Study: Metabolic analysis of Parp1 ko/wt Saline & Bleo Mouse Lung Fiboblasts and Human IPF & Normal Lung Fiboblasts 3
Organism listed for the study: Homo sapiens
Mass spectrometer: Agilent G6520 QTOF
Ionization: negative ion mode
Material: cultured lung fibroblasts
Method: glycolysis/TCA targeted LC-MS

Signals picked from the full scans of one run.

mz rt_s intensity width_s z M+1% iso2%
173.956 1981 7.9e2 39 - - -
235.180 1982 1.2e3 48 - - -
709.938 1982 7.5e2 15 - - -
171.103 1984 8.1e2 11 - - -
723.978 1984 7.6e2 40 - - -
199.168 1985 7.7e2 13 - - -
265.147 1986 7.8e2 13 - - -
603.956 1987 7.7e2 59 - - -
269.246 1987 7.7e2 35 - - -
299.003 1991 8.4e2 19 - - -
723.493 1992 9.9e2 36 - - -
208.071 1994 1.5e3 134 - - -
274.053 1994 1.0e3 13 - - -
293.177 1994 9.1e2 43 - - -
305.019 1996 1.1e3 32 - - -
129.091 1997 8.9e2 45 - - -
253.219 1998 1.2e3 13 - - -
357.931 1998 7.5e2 28 - - -
171.100 1999 8.3e2 13 - - -
982.297 1999 7.5e2 11 - - -
311.165 2000 7.6e2 18 - - -
235.177 2003 1.1e3 31 - - -
253.216 2004 1.1e3 29 - - -
711.479 2007 8.6e2 13 - - -
173.004 2007 7.7e2 15 - - -
968.999 2007 7.3e2 45 - - -
258.920 2009 8.6e2 20 - - -
171.101 2014 9.7e2 17 - - -
263.051 2015 1.1e3 36 - - -
1034.990 2017 8.9e2 115 - - -
176.987 2017 8.4e2 8 - - -
305.020 2018 1.0e3 24 - - -
293.178 2020 8.3e2 7 - - -
357.931 2021 7.6e2 9 - - -
253.218 2022 1.1e3 19 - - -
686.603 2022 7.7e2 15 - - -
725.500 2022 7.5e2 29 - - -
347.009 2022 7.4e2 21 - - -
269.245 2024 8.5e2 19 - - -
209.067 2025 7.3e2 19 - - -
715.975 2026 8.1e2 21 - - -
156.987 2028 8.3e2 13 - - -
709.941 2028 7.7e2 13 - - -
194.905 2028 7.3e2 7 - - -
227.200 2029 1.5e3 60 - - -
129.091 2029 7.5e2 48 - - -
176.984 2031 9.3e2 27 - - -
311.166 2031 7.6e2 12 - - -
208.935 2034 2.1e3 8 - - -
171.137 2034 1.6e3 82 - - -
293.175 2034 7.8e2 18 - - -
724.489 2036 9.6e2 73 - - -
262.064 2037 7.5e2 13 - - -
258.922 2038 8.4e2 21 - - -
143.106 2039 1.3e3 89 - - -
176.989 2039 8.9e2 15 - - -
345.087 2040 7.3e2 15 - - -
177.040 2041 8.3e2 19 - - -
136.892 2043 9.7e2 10 - - -
311.170 2043 8.3e2 45 - - -
235.180 2045 9.9e2 22 - - -
715.974 2045 8.1e2 26 - - -
279.233 2046 8.8e2 26 - - -
897.017 2048 1.1e3 38 - - -
1007.999 2049 1.1e3 150 - - -
305.024 2049 1.1e3 8 - - -
299.002 2049 9.4e2 61 - - -
1034.988 2049 7.8e2 38 - - -
129.091 2051 7.9e2 20 - - -
248.042 2053 1.6e3 20 - - -
194.910 2053 7.7e2 11 - - -
724.981 2054 7.3e2 36 - - -
284.267 2055 1.6e3 89 - - -
194.905 2055 7.3e2 12 - - -
130.088 2057 8.9e2 21 - - -
250.041 2057 7.9e2 8 - - -
143.108 2059 1.2e3 6 - - -
969.003 2059 7.6e2 15 - - -
116.971 2060 1.4e3 229 - - -
305.015 2060 7.2e2 20 - - -
274.053 2062 8.4e2 11 - - -
796.019 2062 8.2e2 68 - - -
134.894 2064 2.1e3 319 - - -
171.139 2064 1.6e3 14 - - -
152.935 2070 7.8e2 39 - - -
253.214 2071 1.1e3 12 - - -
1008.007 2074 9.6e2 15 - - -
311.165 2074 8.0e2 13 - - -
235.181 2077 1.2e3 28 - - -
129.090 2077 7.5e2 24 - - -
263.053 2083 1.2e3 68 - - -
271.084 2085 7.6e2 58 - - -
116.971 2086 1.2e3 17 - - -
897.028 2086 8.8e2 11 - - -
305.023 2086 8.5e2 16 - - -
235.179 2087 1.1e3 9 - - -
156.986 2090 8.7e2 20 - - -
725.505 2092 7.9e2 32 - - -
